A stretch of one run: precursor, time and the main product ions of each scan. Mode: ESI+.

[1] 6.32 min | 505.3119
121.0631=2
133.0855=1
171.0623=1
243.1200=1
247.2045=1
341.2995=1
381.1871=2
407.2060=1
461.2612=3
505.3118=100

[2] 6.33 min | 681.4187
121.0644=4
133.0855=9
147.0787=2
165.0902=3
177.1115=4
247.2042=9
291.2300=8
451.2299=2
640.3511=2
681.4167=100

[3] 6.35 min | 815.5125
813.4982=1
815.5130=100

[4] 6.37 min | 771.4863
769.4717=1
771.4871=100

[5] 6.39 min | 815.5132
815.5147=100

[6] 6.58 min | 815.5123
184.0733=1
815.5132=100

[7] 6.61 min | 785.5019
184.0714=1
785.5029=100

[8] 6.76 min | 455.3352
121.0641=100
122.0683=12
133.0862=11
135.0813=10
147.0793=24
165.0917=42
209.1179=12
261.2199=74
305.2484=21
315.1761=14

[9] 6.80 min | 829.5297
184.0729=2
331.1743=1
433.2942=1
697.4573=2
771.4982=1
772.4806=1
827.5203=1
829.5286=100

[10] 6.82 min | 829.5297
184.0734=3
355.2620=1
684.4966=1
771.4717=1
772.5027=1
810.5258=1
827.4694=1
827.5063=1
827.5493=1
829.5294=100

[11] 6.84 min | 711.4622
184.0703=1
232.1009=1
291.1943=1
640.3992=1
653.4327=1
709.4193=1
711.4630=100

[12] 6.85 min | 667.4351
184.0762=1
199.0762=1
389.2632=1
581.3055=1
665.4131=1
667.4353=100

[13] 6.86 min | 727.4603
725.4473=4
727.4597=100

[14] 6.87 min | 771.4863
184.0708=1
351.2552=1
769.4735=7
771.4866=100

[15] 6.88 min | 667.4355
184.0737=1
271.1559=1
287.1465=1
345.2289=1
389.2628=1
553.3021=1
665.4255=1
667.4366=100

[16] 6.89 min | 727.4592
184.0717=1
725.4439=7
727.4590=100

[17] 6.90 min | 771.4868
184.0754=1
769.4711=5
771.4858=100

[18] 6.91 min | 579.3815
171.0656=1
175.1512=1
184.0694=1
199.0957=1
205.1957=1
369.3464=1
387.3587=2
425.2138=1
577.3669=1
579.3819=100

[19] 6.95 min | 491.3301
111.0433=2
171.0623=2
188.0566=1
199.0499=1
199.0926=2
215.0986=1
216.0663=1
337.1661=3
405.1890=1
491.3272=100

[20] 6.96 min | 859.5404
184.0723=17
185.0763=2
375.2484=2
399.3609=3
427.2932=2
439.3194=2
486.2707=2
727.4734=3
857.5371=4
859.5413=100

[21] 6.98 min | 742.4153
184.0663=4
331.2244=3
490.3018=2
595.3797=27
596.3878=5
597.4341=2
683.4302=3
739.4449=5
740.4668=3
742.4185=100

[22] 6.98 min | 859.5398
184.0413=2
184.0730=16
413.3018=2
441.2924=3
441.3328=8
442.2969=2
442.3415=3
486.2420=2
857.5457=5
859.5405=100

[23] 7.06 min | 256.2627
102.0889=10
114.0955=7
116.1046=10
121.1000=8
124.0273=6
135.1151=7
147.1134=7
172.1711=6
200.2016=6
256.2594=100

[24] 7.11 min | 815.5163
184.0725=63
185.0753=5
419.2944=3
813.5299=24
815.5139=100

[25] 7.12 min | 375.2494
127.0350=4
145.0210=4
167.1841=4
199.1413=3
249.0879=4
249.1151=6
255.1913=3
287.0074=6
373.2135=25
375.2480=100

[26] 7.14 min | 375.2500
121.0058=4
121.0614=4
137.0386=4
161.1368=4
184.0703=5
249.1073=10
373.1491=6
373.2086=12
375.2526=100

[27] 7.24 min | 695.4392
595.3705=1
653.2458=1
653.3868=18
654.2867=1
654.3932=5
655.3987=1
693.4613=1
693.5180=1
695.4487=100

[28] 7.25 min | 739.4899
155.0702=1
184.0344=1
184.0732=14
185.0754=2
683.4434=1
697.4131=4
698.4155=3
737.4238=1
737.5162=1
739.4951=100

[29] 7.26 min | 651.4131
349.2137=6
373.2126=3
551.3516=7
609.2279=5
609.3614=100
610.3669=26
611.3682=9
649.4411=7

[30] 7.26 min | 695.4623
305.2507=1
375.2527=1
391.1938=1
653.2830=1
653.3882=8
654.3879=2
693.4542=1
695.4675=100

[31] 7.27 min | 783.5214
146.9793=2
184.0353=1
184.0725=18
185.0784=1
375.2362=1
464.2817=1
781.5310=1
783.5233=100

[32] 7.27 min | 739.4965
184.0740=6
185.0748=1
639.4001=1
697.4216=2
698.3947=1
737.3660=1
739.4956=100

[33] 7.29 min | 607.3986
325.2085=1
428.3489=1
507.3217=1
565.3354=26
566.3387=7
567.3317=2
605.3960=1
607.4073=100

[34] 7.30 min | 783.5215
133.0902=1
146.9819=1
184.0726=30
375.2200=1
783.5222=100

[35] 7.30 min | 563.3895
127.0324=1
171.0635=1
184.0713=2
199.0781=1
243.1227=1
437.2424=1
521.3074=8
522.3099=1
561.3780=1
563.3894=100

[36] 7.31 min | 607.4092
155.0650=1
171.0629=1
287.1496=1
325.2087=1
507.3287=1
565.3340=16
566.3417=5
567.3400=1
605.4086=1
607.4136=100

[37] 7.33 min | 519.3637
127.0357=3
148.0018=1
171.0616=1
188.0627=1
199.0920=1
215.0920=1
393.2252=2
477.2806=5
486.2700=2
519.3625=100

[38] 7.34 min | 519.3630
111.0410=1
127.0356=1
148.0044=2
199.0933=2
393.2158=1
477.2837=18
478.2891=6
486.2607=2
517.3413=1
519.3644=100

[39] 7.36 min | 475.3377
127.0366=1
171.0643=1
199.0952=1
293.1314=1
333.1630=1
349.1968=4
350.2045=1
419.2676=1
433.2604=1
475.3361=100

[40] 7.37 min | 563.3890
127.0351=1
155.0683=2
171.0623=1
215.0898=1
232.0951=1
243.1244=1
437.2491=1
521.3063=7
522.3115=2
563.3892=100

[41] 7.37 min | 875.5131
149.0625=2
871.4937=1
871.5807=3
872.5841=3
873.5621=3
875.5125=100

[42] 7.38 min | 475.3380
171.0664=1
199.0994=1
293.1400=1
333.1623=1
349.2018=3
350.2014=1
419.2654=1
433.2511=4
434.2526=1
475.3371=100

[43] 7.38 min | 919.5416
149.0366=1
150.0643=1
184.0824=1
545.2833=1
859.5444=1
915.5854=3
916.5363=1
916.6058=4
917.5837=3
919.5403=100

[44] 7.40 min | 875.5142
149.0587=2
544.2684=1
871.5748=2
872.5756=2
873.5571=3
875.5143=100

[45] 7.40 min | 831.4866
149.0602=1
184.0723=1
827.5543=2
828.5505=2
829.5306=3
831.4860=100

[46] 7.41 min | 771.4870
150.0588=1
175.0916=1
177.0950=1
184.0718=4
247.2065=1
357.2105=1
522.2772=1
769.4069=1
769.4868=1
771.4868=100

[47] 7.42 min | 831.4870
149.0615=1
150.0624=1
184.0734=3
421.3110=1
433.3083=1
827.5544=2
828.5485=1
829.5364=3
831.4874=100

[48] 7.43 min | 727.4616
149.0579=1
184.0770=1
199.0991=1
725.4532=2
727.4603=100

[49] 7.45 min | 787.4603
149.0571=1
184.0729=24
185.0753=1
783.5269=1
784.5283=2
785.5085=3
787.4611=100

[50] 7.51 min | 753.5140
184.0729=1
683.4316=2
684.4375=1
697.4575=1
751.5609=1
753.5112=100

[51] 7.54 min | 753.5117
146.9804=1
184.0730=1
248.1604=1
750.5204=1
753.5125=100

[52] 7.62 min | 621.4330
199.0980=1
393.9706=3
415.9718=2
455.9867=2
475.9916=3
477.9870=5
540.0067=11
541.0015=1
558.0190=3
621.4324=100

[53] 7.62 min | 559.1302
149.0610=11
223.0659=3
225.0471=4
285.0151=2
287.0034=2
299.0654=3
300.0602=2
301.0609=4
356.0661=2
559.1322=100

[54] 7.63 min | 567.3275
172.0479=1
187.0352=1
190.0230=1
215.0662=2
303.1215=1
441.1875=2
445.2930=1
481.2189=1
565.3715=16
567.3280=100

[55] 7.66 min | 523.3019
148.0005=2
184.0697=2
231.0602=1
248.0662=1
259.0961=1
397.1543=4
437.1946=2
486.2605=1
521.3386=13
523.3007=100

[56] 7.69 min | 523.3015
148.0036=6
172.0522=2
184.0763=4
190.0234=2
275.0788=2
341.3024=2
397.1628=6
486.2610=5
521.3434=34
523.3020=100

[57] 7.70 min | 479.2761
187.0276=2
199.0902=2
208.0706=2
353.1147=3
353.1432=5
407.1724=2
476.3468=3
477.2516=6
477.3194=41
479.2741=100

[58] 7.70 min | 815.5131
184.0730=100
185.0751=5
811.5563=6
812.5686=4
815.5164=41

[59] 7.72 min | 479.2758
126.0236=2
147.1128=2
216.0730=2
217.1566=2
243.0760=2
337.1630=2
353.1313=3
477.2509=7
477.3137=38
479.2743=100

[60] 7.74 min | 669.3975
155.0685=1
231.0565=1
243.1079=1
251.1488=1
665.3925=3
665.4505=4
666.4620=24
667.3560=1
667.4654=10
669.3970=100

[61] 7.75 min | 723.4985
171.0616=1
184.0329=1
184.0708=14
185.0717=2
247.2043=3
291.2370=1
721.4020=1
721.4711=1
721.5093=1
723.5033=100

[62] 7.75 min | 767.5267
177.1104=1
184.0741=3
191.1086=1
247.2021=1
291.2329=2
385.2327=2
419.2152=1
544.2689=1
765.5030=1
767.5281=100

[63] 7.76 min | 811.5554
184.0726=100
185.0768=5
811.5548=33

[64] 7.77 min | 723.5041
184.0744=7
185.0789=1
247.2024=1
287.1453=1
291.2295=1
385.2368=1
720.4664=1
721.4321=1
721.4932=1
723.5021=100

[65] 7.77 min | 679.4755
133.0875=2
149.1021=1
243.1019=1
247.2094=2
291.2269=1
331.1791=1
544.2550=1
677.4145=1
677.4664=1
679.4744=100

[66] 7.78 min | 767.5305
149.1288=1
184.0727=2
200.9498=1
247.2081=1
253.2023=1
291.2313=1
406.2242=1
406.3282=1
697.4453=1
767.5288=100

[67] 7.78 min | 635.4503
133.0793=1
171.0526=1
199.0942=2
200.1059=1
215.0870=1
247.2071=1
291.2260=2
331.1761=1
633.4387=1
635.4462=100

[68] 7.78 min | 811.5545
184.0727=100
185.0745=5
811.5535=37

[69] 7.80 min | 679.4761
155.0716=1
171.0608=1
243.1161=1
247.2078=1
261.1068=1
270.9709=1
271.1466=1
287.1509=1
291.2367=1
679.4755=100

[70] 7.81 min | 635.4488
127.0330=1
155.0684=1
171.0630=1
188.0668=1
199.0893=2
247.1970=1
287.1458=1
291.2359=1
633.4329=1
635.4498=100

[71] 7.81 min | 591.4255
127.0351=2
133.0855=1
149.0652=1
155.0710=2
171.0642=2
215.0928=1
243.1263=1
259.1188=1
287.1421=1
591.4221=100

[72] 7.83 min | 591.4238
127.0378=1
155.0692=1
171.0617=2
199.0951=1
215.0857=1
243.1174=1
247.2139=1
287.1422=1
525.2850=1
591.4223=100

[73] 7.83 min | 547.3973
111.0425=1
127.0358=2
155.0652=1
188.0645=2
199.0956=1
215.0909=1
421.2590=1
544.2693=1
545.2648=2
547.3962=100

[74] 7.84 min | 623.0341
393.9700=22
413.9796=20
415.9714=18
455.9871=27
475.9966=25
477.9877=46
540.0038=99
558.0160=34
621.4314=47
623.0336=100

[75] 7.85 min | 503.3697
121.0669=2
127.0398=2
155.0683=2
171.0576=2
293.1273=2
333.1668=2
363.2207=2
377.2283=4
378.2255=2
503.3675=100

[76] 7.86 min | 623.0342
331.9512=16
393.9717=18
455.9846=17
475.9912=21
477.9911=33
540.0038=100
541.0125=14
558.0198=35
621.4370=34
623.0325=92

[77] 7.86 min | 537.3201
175.1512=3
200.9554=5
256.2666=20
283.2605=4
284.2964=5
311.2940=10
437.2456=3
534.3790=10
535.3670=9
537.3212=100

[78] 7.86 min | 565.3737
95.0859=3
111.0135=3
156.0558=3
184.0692=6
226.9554=7
287.1441=3
364.1656=3
465.2517=3
563.3757=7
565.3671=100

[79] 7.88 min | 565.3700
166.1031=2
184.0695=3
195.1659=2
248.1382=3
249.1248=2
264.2401=2
364.1779=4
465.2420=2
563.3884=9
565.3706=100

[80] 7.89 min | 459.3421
118.0854=3
148.0038=3
201.0737=3
249.1032=4
251.0930=4
283.1920=3
333.2012=8
341.3073=3
419.2488=3
459.3429=100

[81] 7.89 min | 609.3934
171.0606=3
184.0740=5
200.9546=4
291.2171=3
544.2499=6
607.3275=5
607.3793=14
607.4277=9
607.5618=3
609.3964=100

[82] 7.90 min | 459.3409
121.0494=3
134.0833=3
185.0992=3
247.2053=3
333.2074=4
337.1681=3
357.1684=3
457.2266=3
459.3446=100

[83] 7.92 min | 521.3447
148.0031=25
184.0705=10
200.0975=3
264.2671=4
381.1895=3
486.2614=12
487.2417=6
519.3157=4
519.3610=4
521.3414=100

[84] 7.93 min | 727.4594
184.0769=1
329.2371=1
723.4935=2
724.3054=1
724.3683=1
724.4995=4
725.3101=4
725.4533=2
725.5145=1
727.4611=100

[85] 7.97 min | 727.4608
184.0705=2
329.2403=19
330.2499=3
723.4660=1
723.5252=1
724.5046=3
725.3130=1
725.4540=3
725.5012=2
727.4604=100

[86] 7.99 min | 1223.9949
423.3214=100
424.3250=29
425.3282=4
441.3325=32
442.3359=9
464.3492=4
823.6582=5
824.6639=3

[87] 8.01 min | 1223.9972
423.3212=100
424.3252=28
425.3363=4
441.3317=32
442.3367=10
464.3476=8

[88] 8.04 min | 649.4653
184.0712=2
199.0989=2
287.1507=2
305.2427=2
587.4136=2
609.3662=2
646.4374=2
647.3740=3
647.4548=2
649.4634=100

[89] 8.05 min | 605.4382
139.0616=2
155.0635=2
171.0655=2
184.0734=2
305.2505=2
398.1605=3
517.3184=2
603.4006=3
603.4422=4
605.4407=100

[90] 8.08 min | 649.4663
107.0430=1
199.0976=2
223.0103=2
232.0823=1
243.1275=1
361.1962=1
429.2763=1
647.3889=1
647.4479=2
649.4630=100

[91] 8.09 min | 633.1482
223.0570=3
225.0484=2
287.0012=1
329.2462=2
356.0578=1
357.0692=3
358.0678=1
361.0278=2
630.4200=1
633.1501=100

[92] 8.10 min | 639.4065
199.0905=1
636.0359=1
636.1477=10
636.4185=4
636.9218=1
637.1482=9
637.2585=1
637.3595=1
637.4158=2
639.4074=100

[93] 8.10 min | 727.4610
163.1012=1
206.1594=1
227.0426=1
329.2450=2
641.3633=1
724.2671=1
724.4609=2
724.9696=3
725.4662=3
727.4617=100

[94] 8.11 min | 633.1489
223.0639=1
224.0638=1
225.0446=2
285.0113=2
287.0116=1
355.0658=2
357.0623=2
361.0232=1
631.4578=1
633.1499=100

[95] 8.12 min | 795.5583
184.0710=4
339.2938=1
393.2855=2
464.2842=1
727.4598=2
728.4147=1
791.5397=1
793.4429=1
793.5161=2
795.5585=100

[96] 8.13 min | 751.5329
140.0716=1
184.0729=2
347.1561=1
423.3229=1
683.4293=1
684.4506=1
749.5146=2
751.5308=100

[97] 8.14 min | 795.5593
149.0260=1
184.0726=3
393.2496=1
393.2935=3
413.2565=1
727.4064=1
727.4576=2
728.4695=1
793.5255=1
795.5597=100

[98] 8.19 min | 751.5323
413.2705=1
751.5327=100

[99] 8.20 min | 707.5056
639.4028=1
707.5052=100

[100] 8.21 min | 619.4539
331.9540=1
393.9678=2
413.9766=1
415.9743=1
455.9828=1
475.9943=2
477.9899=3
540.0029=9
558.0183=3
619.4529=100

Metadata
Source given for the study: animalia
Instrument: maXis
Preparation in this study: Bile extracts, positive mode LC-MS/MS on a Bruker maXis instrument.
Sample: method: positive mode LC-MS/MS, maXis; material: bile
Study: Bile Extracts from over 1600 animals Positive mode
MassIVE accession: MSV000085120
